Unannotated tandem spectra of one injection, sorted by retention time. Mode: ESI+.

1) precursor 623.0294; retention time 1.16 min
m/z: 112.0530 | I: 31
m/z: 153.1069 | I: 37
m/z: 181.0471 | I: 34
m/z: 234.9178 | I: 36
m/z: 295.1903 | I: 35
m/z: 385.0084 | I: 35
m/z: 457.0317 | I: 39
m/z: 478.0042 | I: 41
m/z: 480.0081 | I: 33
m/z: 623.0297 | I: 100

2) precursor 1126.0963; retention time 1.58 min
m/z: 188.0690 | I: 78
m/z: 189.0728 | I: 8
m/z: 203.0756 | I: 8
m/z: 205.0956 | I: 100
m/z: 249.0584 | I: 12
m/z: 520.8834 | I: 8
m/z: 682.0315 | I: 8
m/z: 804.0436 | I: 9
m/z: 922.0146 | I: 17
m/z: 923.0259 | I: 13

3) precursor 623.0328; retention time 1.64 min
m/z: 179.0678 | I: 29
m/z: 205.0975 | I: 24
m/z: 341.0125 | I: 31
m/z: 349.9693 | I: 32
m/z: 391.9398 | I: 27
m/z: 448.9504 | I: 25
m/z: 477.9878 | I: 24
m/z: 539.9940 | I: 43
m/z: 558.0179 | I: 28
m/z: 623.0282 | I: 100

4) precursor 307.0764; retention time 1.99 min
m/z: 97.0243 | I: 14
m/z: 112.0507 | I: 14
m/z: 128.0195 | I: 14
m/z: 135.0287 | I: 15
m/z: 136.0616 | I: 59
m/z: 144.0826 | I: 17
m/z: 152.0559 | I: 100
m/z: 153.0584 | I: 26
m/z: 208.0288 | I: 14
m/z: 224.1185 | I: 14

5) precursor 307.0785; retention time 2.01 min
m/z: 131.0831 | I: 13
m/z: 135.0571 | I: 13
m/z: 136.0623 | I: 36
m/z: 142.0151 | I: 11
m/z: 152.0551 | I: 100
m/z: 153.0587 | I: 11
m/z: 163.1143 | I: 11
m/z: 180.0747 | I: 11
m/z: 184.0202 | I: 11
m/z: 195.1401 | I: 11

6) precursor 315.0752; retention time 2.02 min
m/z: 108.0224 | I: 22
m/z: 149.0549 | I: 13
m/z: 152.0562 | I: 100
m/z: 153.0573 | I: 17
m/z: 190.0091 | I: 13
m/z: 205.0149 | I: 13
m/z: 210.0984 | I: 17
m/z: 211.1486 | I: 15
m/z: 232.0049 | I: 16
m/z: 242.1142 | I: 13

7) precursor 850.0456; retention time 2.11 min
m/z: 129.0495 | I: 10
m/z: 147.1156 | I: 13
m/z: 321.2058 | I: 12
m/z: 533.9535 | I: 10
m/z: 655.2806 | I: 10
m/z: 682.2851 | I: 11
m/z: 808.0023 | I: 100
m/z: 808.1628 | I: 12
m/z: 809.0041 | I: 13
m/z: 810.0197 | I: 12

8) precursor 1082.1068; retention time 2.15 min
m/z: 143.0737 | I: 9
m/z: 144.0800 | I: 100
m/z: 145.0824 | I: 29
m/z: 161.1050 | I: 86
m/z: 162.1098 | I: 25
m/z: 797.2587 | I: 8
m/z: 846.2103 | I: 10
m/z: 893.5573 | I: 10
m/z: 921.1016 | I: 9
m/z: 943.4625 | I: 12

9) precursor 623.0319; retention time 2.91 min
m/z: 136.0615 | I: 14
m/z: 415.9780 | I: 16
m/z: 454.2392 | I: 15
m/z: 526.1450 | I: 15
m/z: 540.0157 | I: 17
m/z: 550.8143 | I: 17
m/z: 572.1523 | I: 14
m/z: 579.2834 | I: 14
m/z: 620.8404 | I: 14
m/z: 623.0280 | I: 100

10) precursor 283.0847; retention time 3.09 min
m/z: 109.1022 | I: 10
m/z: 136.0613 | I: 100
m/z: 137.0641 | I: 20
m/z: 141.0006 | I: 8
m/z: 173.1584 | I: 11
m/z: 212.8968 | I: 8
m/z: 242.9189 | I: 8
m/z: 253.1595 | I: 8
m/z: 267.0473 | I: 8
m/z: 273.0451 | I: 9

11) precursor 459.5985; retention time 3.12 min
m/z: 97.0313 | I: 17
m/z: 112.0510 | I: 100
m/z: 126.0679 | I: 16
m/z: 136.0616 | I: 60
m/z: 152.0546 | I: 88
m/z: 232.0835 | I: 22
m/z: 292.9742 | I: 18
m/z: 326.2383 | I: 15
m/z: 331.0639 | I: 14
m/z: 348.0694 | I: 20

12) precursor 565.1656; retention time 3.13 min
m/z: 112.0521 | I: 15
m/z: 136.0604 | I: 100
m/z: 137.0645 | I: 12
m/z: 162.0613 | I: 10
m/z: 189.0872 | I: 9
m/z: 274.1138 | I: 8
m/z: 281.1325 | I: 9
m/z: 332.0765 | I: 18
m/z: 341.0527 | I: 8
m/z: 418.9596 | I: 10

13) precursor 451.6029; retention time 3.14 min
m/z: 112.0507 | I: 100
m/z: 136.0612 | I: 63
m/z: 137.0418 | I: 11
m/z: 137.0629 | I: 14
m/z: 152.0587 | I: 15
m/z: 187.1127 | I: 9
m/z: 192.0744 | I: 14
m/z: 326.1377 | I: 11
m/z: 348.0684 | I: 11
m/z: 427.1166 | I: 9

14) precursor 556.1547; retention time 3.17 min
m/z: 127.0403 | I: 6
m/z: 136.0611 | I: 100
m/z: 137.0631 | I: 17
m/z: 152.0553 | I: 12
m/z: 189.0844 | I: 8
m/z: 208.0752 | I: 8
m/z: 215.1361 | I: 6
m/z: 216.0846 | I: 12
m/z: 284.1536 | I: 7
m/z: 377.1882 | I: 6

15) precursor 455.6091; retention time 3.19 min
m/z: 112.0507 | I: 34
m/z: 135.0361 | I: 11
m/z: 136.0602 | I: 51
m/z: 152.0559 | I: 100
m/z: 153.0577 | I: 13
m/z: 212.1084 | I: 12
m/z: 216.0864 | I: 20
m/z: 232.0842 | I: 17
m/z: 332.0765 | I: 14
m/z: 360.7085 | I: 11

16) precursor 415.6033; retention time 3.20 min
m/z: 112.0515 | I: 84
m/z: 126.0656 | I: 21
m/z: 136.0602 | I: 100
m/z: 152.0564 | I: 69
m/z: 173.0877 | I: 19
m/z: 186.1213 | I: 14
m/z: 192.0802 | I: 23
m/z: 199.1042 | I: 19
m/z: 216.0840 | I: 47
m/z: 238.0878 | I: 13

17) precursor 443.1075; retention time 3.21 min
m/z: 112.0504 | I: 24
m/z: 136.0610 | I: 48
m/z: 137.0613 | I: 15
m/z: 152.0555 | I: 100
m/z: 153.0591 | I: 13
m/z: 204.0968 | I: 12
m/z: 216.0872 | I: 15
m/z: 217.0930 | I: 10
m/z: 232.0853 | I: 10
m/z: 332.0713 | I: 12

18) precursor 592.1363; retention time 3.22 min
m/z: 112.0509 | I: 40
m/z: 126.0587 | I: 19
m/z: 136.0615 | I: 100
m/z: 137.0645 | I: 32
m/z: 152.0553 | I: 71
m/z: 192.0723 | I: 18
m/z: 216.0874 | I: 55
m/z: 332.0745 | I: 18
m/z: 394.0792 | I: 20
m/z: 492.0664 | I: 15

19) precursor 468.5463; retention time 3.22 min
m/z: 112.0520 | I: 55
m/z: 127.0479 | I: 35
m/z: 136.0611 | I: 100
m/z: 152.0553 | I: 70
m/z: 155.0812 | I: 30
m/z: 187.1069 | I: 49
m/z: 192.0786 | I: 31
m/z: 268.1317 | I: 32
m/z: 277.1169 | I: 19
m/z: 459.2140 | I: 19

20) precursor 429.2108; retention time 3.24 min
m/z: 112.0500 | I: 100
m/z: 113.0532 | I: 28
m/z: 126.0663 | I: 21
m/z: 136.0605 | I: 86
m/z: 152.0549 | I: 100
m/z: 171.0748 | I: 20
m/z: 183.1151 | I: 21
m/z: 211.1051 | I: 28
m/z: 216.0858 | I: 32
m/z: 357.1895 | I: 25

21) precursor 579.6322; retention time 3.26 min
m/z: 112.0498 | I: 100
m/z: 113.0526 | I: 14
m/z: 136.0617 | I: 37
m/z: 152.0571 | I: 27
m/z: 161.0573 | I: 14
m/z: 204.0850 | I: 13
m/z: 216.0874 | I: 30
m/z: 232.0822 | I: 16
m/z: 332.0740 | I: 22
m/z: 412.0441 | I: 14

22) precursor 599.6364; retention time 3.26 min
m/z: 112.0501 | I: 49
m/z: 136.0607 | I: 100
m/z: 152.0572 | I: 85
m/z: 153.0562 | I: 18
m/z: 161.0594 | I: 16
m/z: 216.0851 | I: 21
m/z: 403.0287 | I: 15
m/z: 412.2176 | I: 14
m/z: 483.0613 | I: 14
m/z: 513.2408 | I: 16

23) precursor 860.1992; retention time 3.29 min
m/z: 112.0507 | I: 22
m/z: 136.0618 | I: 100
m/z: 161.0583 | I: 23
m/z: 204.0830 | I: 21
m/z: 207.0722 | I: 20
m/z: 216.0901 | I: 16
m/z: 225.0820 | I: 17
m/z: 305.0515 | I: 26
m/z: 385.0781 | I: 16
m/z: 403.0302 | I: 17

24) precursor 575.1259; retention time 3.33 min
m/z: 112.0502 | I: 100
m/z: 126.0538 | I: 18
m/z: 136.0605 | I: 62
m/z: 152.0606 | I: 18
m/z: 189.0825 | I: 16
m/z: 216.0859 | I: 59
m/z: 332.0802 | I: 14
m/z: 429.2430 | I: 16
m/z: 505.2259 | I: 16
m/z: 573.2907 | I: 15

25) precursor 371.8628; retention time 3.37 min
m/z: 171.0752 | I: 78
m/z: 215.1369 | I: 38
m/z: 226.9993 | I: 46
m/z: 251.1132 | I: 100
m/z: 269.1647 | I: 38
m/z: 290.1202 | I: 91
m/z: 308.1366 | I: 74
m/z: 312.1631 | I: 48
m/z: 353.2224 | I: 68
m/z: 365.2381 | I: 52

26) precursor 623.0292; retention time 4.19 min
m/z: 104.0411 | I: 46
m/z: 120.0851 | I: 65
m/z: 161.0540 | I: 46
m/z: 175.0548 | I: 48
m/z: 229.1550 | I: 49
m/z: 263.0695 | I: 50
m/z: 294.1355 | I: 44
m/z: 409.4636 | I: 56
m/z: 482.1965 | I: 55
m/z: 623.0291 | I: 100

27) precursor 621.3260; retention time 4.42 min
m/z: 120.0827 | I: 70
m/z: 129.1035 | I: 61
m/z: 210.0876 | I: 61
m/z: 320.1269 | I: 100
m/z: 388.1998 | I: 62
m/z: 405.2086 | I: 65
m/z: 406.2131 | I: 74
m/z: 461.1841 | I: 58
m/z: 481.0227 | I: 67
m/z: 488.1119 | I: 56

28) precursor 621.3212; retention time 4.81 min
m/z: 103.1226 | I: 40
m/z: 116.0717 | I: 42
m/z: 132.1092 | I: 45
m/z: 213.0098 | I: 49
m/z: 215.1331 | I: 39
m/z: 274.1371 | I: 60
m/z: 371.1958 | I: 100
m/z: 372.1959 | I: 54
m/z: 517.2090 | I: 43
m/z: 556.3332 | I: 41

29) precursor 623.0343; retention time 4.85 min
m/z: 116.0738 | I: 91
m/z: 136.0744 | I: 100
m/z: 173.1319 | I: 76
m/z: 217.1204 | I: 67
m/z: 229.1649 | I: 74
m/z: 372.1588 | I: 67
m/z: 419.2197 | I: 71
m/z: 517.2814 | I: 69
m/z: 605.9580 | I: 70
m/z: 623.0308 | I: 73

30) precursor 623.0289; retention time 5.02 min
m/z: 103.0519 | I: 35
m/z: 118.0828 | I: 30
m/z: 185.0894 | I: 31
m/z: 302.1537 | I: 30
m/z: 394.1225 | I: 32
m/z: 403.1641 | I: 37
m/z: 515.2440 | I: 34
m/z: 540.0130 | I: 41
m/z: 554.8898 | I: 30
m/z: 623.0246 | I: 100

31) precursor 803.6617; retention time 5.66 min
m/z: 161.0136 | I: 12
m/z: 184.0710 | I: 100
m/z: 186.0888 | I: 14
m/z: 240.1012 | I: 12
m/z: 263.1049 | I: 12
m/z: 354.2849 | I: 13
m/z: 362.2809 | I: 12
m/z: 371.1279 | I: 13
m/z: 511.1461 | I: 11
m/z: 546.1165 | I: 11

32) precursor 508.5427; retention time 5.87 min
m/z: 105.0699 | I: 14
m/z: 167.1476 | I: 11
m/z: 184.0739 | I: 19
m/z: 251.1673 | I: 12
m/z: 271.1625 | I: 12
m/z: 311.6997 | I: 13
m/z: 319.1208 | I: 13
m/z: 322.0824 | I: 13
m/z: 395.4299 | I: 13
m/z: 508.5451 | I: 100

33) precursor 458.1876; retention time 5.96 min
m/z: 121.1023 | I: 6
m/z: 136.9220 | I: 10
m/z: 237.0887 | I: 6
m/z: 319.1928 | I: 63
m/z: 320.1989 | I: 24
m/z: 337.2028 | I: 100
m/z: 337.2812 | I: 6
m/z: 338.2015 | I: 19
m/z: 349.1397 | I: 6
m/z: 355.2111 | I: 22

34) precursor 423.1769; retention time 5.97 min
m/z: 109.0977 | I: 12
m/z: 110.0710 | I: 13
m/z: 123.0990 | I: 17
m/z: 142.9379 | I: 100
m/z: 144.9309 | I: 18
m/z: 149.0409 | I: 12
m/z: 176.0213 | I: 12
m/z: 249.2114 | I: 13
m/z: 329.2609 | I: 12
m/z: 360.2629 | I: 12

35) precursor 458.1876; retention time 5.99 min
m/z: 109.1055 | I: 11
m/z: 136.9198 | I: 9
m/z: 244.2652 | I: 8
m/z: 319.1917 | I: 92
m/z: 320.1958 | I: 21
m/z: 321.2267 | I: 11
m/z: 337.2043 | I: 100
m/z: 338.2066 | I: 33
m/z: 355.2158 | I: 21
m/z: 356.2208 | I: 14

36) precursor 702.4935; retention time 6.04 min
m/z: 149.1380 | I: 8
m/z: 164.9216 | I: 9
m/z: 184.0735 | I: 29
m/z: 288.2892 | I: 100
m/z: 289.2909 | I: 31
m/z: 303.2269 | I: 9
m/z: 310.0872 | I: 7
m/z: 437.1910 | I: 10
m/z: 511.7617 | I: 7
m/z: 512.8730 | I: 7

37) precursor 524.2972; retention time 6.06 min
m/z: 98.9901 | I: 16
m/z: 111.0869 | I: 19
m/z: 125.1031 | I: 19
m/z: 166.1723 | I: 16
m/z: 184.0690 | I: 27
m/z: 244.2646 | I: 30
m/z: 337.2702 | I: 24
m/z: 339.2888 | I: 100
m/z: 340.2924 | I: 33
m/z: 341.2871 | I: 19

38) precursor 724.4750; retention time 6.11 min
m/z: 168.0639 | I: 6
m/z: 184.0727 | I: 6
m/z: 261.8423 | I: 6
m/z: 310.2730 | I: 6
m/z: 339.1789 | I: 6
m/z: 437.1928 | I: 100
m/z: 438.1980 | I: 35
m/z: 439.2020 | I: 10
m/z: 446.8965 | I: 10
m/z: 511.3483 | I: 6

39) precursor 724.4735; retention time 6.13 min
m/z: 126.0543 | I: 12
m/z: 163.1521 | I: 13
m/z: 302.0188 | I: 13
m/z: 312.1946 | I: 13
m/z: 330.1741 | I: 13
m/z: 377.9102 | I: 16
m/z: 411.6787 | I: 12
m/z: 437.1931 | I: 100
m/z: 438.1943 | I: 42
m/z: 439.2080 | I: 14

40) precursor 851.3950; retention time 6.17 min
m/z: 211.1279 | I: 5
m/z: 251.1105 | I: 5
m/z: 282.1529 | I: 5
m/z: 421.1998 | I: 4
m/z: 437.1925 | I: 100
m/z: 438.1945 | I: 27
m/z: 439.1967 | I: 15
m/z: 653.1335 | I: 5
m/z: 807.6696 | I: 6
m/z: 808.0051 | I: 17

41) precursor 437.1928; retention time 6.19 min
m/z: 115.0907 | I: 8
m/z: 203.0891 | I: 9
m/z: 247.7386 | I: 9
m/z: 271.9773 | I: 8
m/z: 295.3195 | I: 8
m/z: 303.1153 | I: 8
m/z: 371.0204 | I: 7
m/z: 377.1762 | I: 11
m/z: 379.1376 | I: 8
m/z: 437.1921 | I: 100

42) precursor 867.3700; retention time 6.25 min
m/z: 453.1658 | I: 100
m/z: 454.1709 | I: 29
m/z: 455.1682 | I: 13

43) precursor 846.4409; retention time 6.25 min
m/z: 119.0836 | I: 61
m/z: 135.0799 | I: 38
m/z: 184.0723 | I: 13
m/z: 281.1388 | I: 23
m/z: 282.1387 | I: 15
m/z: 415.2089 | I: 100
m/z: 416.2157 | I: 25
m/z: 432.2353 | I: 24
m/z: 437.1925 | I: 85
m/z: 437.2804 | I: 14

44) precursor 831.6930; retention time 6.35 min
m/z: 184.0716 | I: 100
m/z: 245.0610 | I: 12
m/z: 299.0651 | I: 7
m/z: 337.2773 | I: 8
m/z: 417.2171 | I: 8
m/z: 631.6292 | I: 20
m/z: 648.6092 | I: 9
m/z: 648.6497 | I: 9
m/z: 649.6358 | I: 9
m/z: 831.6951 | I: 8

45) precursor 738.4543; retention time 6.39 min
m/z: 124.9964 | I: 7
m/z: 168.0603 | I: 12
m/z: 184.0704 | I: 37
m/z: 185.0974 | I: 8
m/z: 265.1691 | I: 8
m/z: 324.2505 | I: 15
m/z: 437.1925 | I: 100
m/z: 438.1960 | I: 37
m/z: 539.9453 | I: 7
m/z: 646.2523 | I: 7

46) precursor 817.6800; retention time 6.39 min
m/z: 167.0421 | I: 9
m/z: 184.0721 | I: 100
m/z: 185.0741 | I: 5
m/z: 186.2188 | I: 5
m/z: 311.1241 | I: 5
m/z: 335.2324 | I: 6
m/z: 437.1902 | I: 10
m/z: 437.2211 | I: 7
m/z: 594.2003 | I: 6
m/z: 817.6761 | I: 13

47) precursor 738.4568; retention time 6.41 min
m/z: 184.0703 | I: 28
m/z: 189.0891 | I: 8
m/z: 322.1250 | I: 7
m/z: 324.2465 | I: 10
m/z: 327.3698 | I: 7
m/z: 378.2425 | I: 7
m/z: 437.1929 | I: 100
m/z: 438.1968 | I: 34
m/z: 439.2022 | I: 9
m/z: 501.8531 | I: 7

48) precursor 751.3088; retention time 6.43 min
m/z: 184.0696 | I: 14
m/z: 337.1025 | I: 55
m/z: 337.1553 | I: 10
m/z: 338.1042 | I: 13
m/z: 435.1829 | I: 7
m/z: 437.1920 | I: 100
m/z: 438.1985 | I: 36
m/z: 439.1981 | I: 10
m/z: 440.1976 | I: 5
m/z: 652.6664 | I: 6

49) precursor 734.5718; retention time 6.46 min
m/z: 126.0030 | I: 9
m/z: 126.0566 | I: 8
m/z: 184.0720 | I: 100
m/z: 185.0738 | I: 25
m/z: 186.0778 | I: 8
m/z: 327.1864 | I: 8
m/z: 407.1696 | I: 9
m/z: 437.1945 | I: 29
m/z: 438.1870 | I: 10
m/z: 529.1309 | I: 9

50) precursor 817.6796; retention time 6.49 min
m/z: 184.0730 | I: 100
m/z: 315.0391 | I: 7
m/z: 321.2728 | I: 7
m/z: 385.2572 | I: 7
m/z: 406.1711 | I: 8
m/z: 407.1773 | I: 11
m/z: 437.8855 | I: 11
m/z: 485.2827 | I: 8
m/z: 512.2022 | I: 8
m/z: 817.6849 | I: 7

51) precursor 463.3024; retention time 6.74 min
m/z: 127.0113 | I: 16
m/z: 129.1057 | I: 17
m/z: 129.1373 | I: 27
m/z: 133.0842 | I: 15
m/z: 177.1254 | I: 15
m/z: 222.1995 | I: 15
m/z: 284.2035 | I: 19
m/z: 292.3004 | I: 30
m/z: 404.2862 | I: 17
m/z: 463.3042 | I: 100

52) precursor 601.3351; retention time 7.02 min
m/z: 155.0106 | I: 20
m/z: 173.0182 | I: 9
m/z: 256.3016 | I: 9
m/z: 258.2756 | I: 9
m/z: 259.2812 | I: 7
m/z: 267.2659 | I: 8
m/z: 341.3031 | I: 100
m/z: 342.3075 | I: 28
m/z: 343.3119 | I: 11
m/z: 371.3341 | I: 8

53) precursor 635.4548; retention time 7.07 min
m/z: 177.1132 | I: 22
m/z: 242.2872 | I: 60
m/z: 321.2404 | I: 49
m/z: 335.2622 | I: 24
m/z: 337.2029 | I: 83
m/z: 339.1961 | I: 29
m/z: 355.2133 | I: 100
m/z: 356.2169 | I: 39
m/z: 365.1350 | I: 93
m/z: 366.1390 | I: 39

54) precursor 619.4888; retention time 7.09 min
m/z: 184.0744 | I: 27
m/z: 317.2070 | I: 22
m/z: 318.2076 | I: 19
m/z: 319.1586 | I: 20
m/z: 319.2247 | I: 19
m/z: 321.2384 | I: 100
m/z: 322.2377 | I: 37
m/z: 339.2418 | I: 22
m/z: 365.1295 | I: 21
m/z: 444.3783 | I: 19

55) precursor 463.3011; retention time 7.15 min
m/z: 104.1079 | I: 9
m/z: 173.0771 | I: 8
m/z: 181.1082 | I: 10
m/z: 184.0756 | I: 9
m/z: 264.2456 | I: 12
m/z: 292.2946 | I: 12
m/z: 294.3181 | I: 36
m/z: 366.2226 | I: 9
m/z: 443.3145 | I: 9
m/z: 463.3020 | I: 100

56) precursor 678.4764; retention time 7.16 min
m/z: 121.0645 | I: 26
m/z: 131.0688 | I: 23
m/z: 133.0862 | I: 100
m/z: 177.1089 | I: 33
m/z: 184.0721 | I: 51
m/z: 247.2086 | I: 23
m/z: 291.2305 | I: 34
m/z: 352.2952 | I: 20
m/z: 355.2131 | I: 22
m/z: 364.2812 | I: 20

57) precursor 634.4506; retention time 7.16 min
m/z: 131.0692 | I: 27
m/z: 133.0867 | I: 88
m/z: 165.0879 | I: 33
m/z: 177.1091 | I: 27
m/z: 184.0738 | I: 31
m/z: 247.2019 | I: 29
m/z: 291.2320 | I: 100
m/z: 335.1214 | I: 65
m/z: 364.2821 | I: 33
m/z: 581.2629 | I: 34

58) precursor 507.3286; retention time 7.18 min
m/z: 104.1080 | I: 20
m/z: 118.0827 | I: 6
m/z: 120.9663 | I: 9
m/z: 124.0957 | I: 8
m/z: 163.1455 | I: 6
m/z: 164.0140 | I: 8
m/z: 184.0715 | I: 6
m/z: 367.3235 | I: 8
m/z: 462.2740 | I: 7
m/z: 507.3292 | I: 100

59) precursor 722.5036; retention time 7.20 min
m/z: 133.0844 | I: 25
m/z: 135.0961 | I: 9
m/z: 175.0993 | I: 16
m/z: 177.1107 | I: 23
m/z: 184.0704 | I: 100
m/z: 185.0738 | I: 10
m/z: 247.2010 | I: 14
m/z: 291.2334 | I: 13
m/z: 317.2382 | I: 16
m/z: 328.1615 | I: 15

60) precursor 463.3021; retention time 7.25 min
m/z: 119.0850 | I: 8
m/z: 163.1419 | I: 6
m/z: 184.0711 | I: 7
m/z: 186.0840 | I: 9
m/z: 210.0861 | I: 7
m/z: 241.2143 | I: 7
m/z: 294.3165 | I: 24
m/z: 312.3230 | I: 24
m/z: 337.1565 | I: 8
m/z: 463.3017 | I: 100

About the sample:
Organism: Homo sapiens
Acquired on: maXis
Dose: pH 7
Material: cystic fibrosis sputum
Clinical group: cystic fibrosis
Treatment: culture in medium at set pH
Title: WinCF pH Experiment Dec 2015
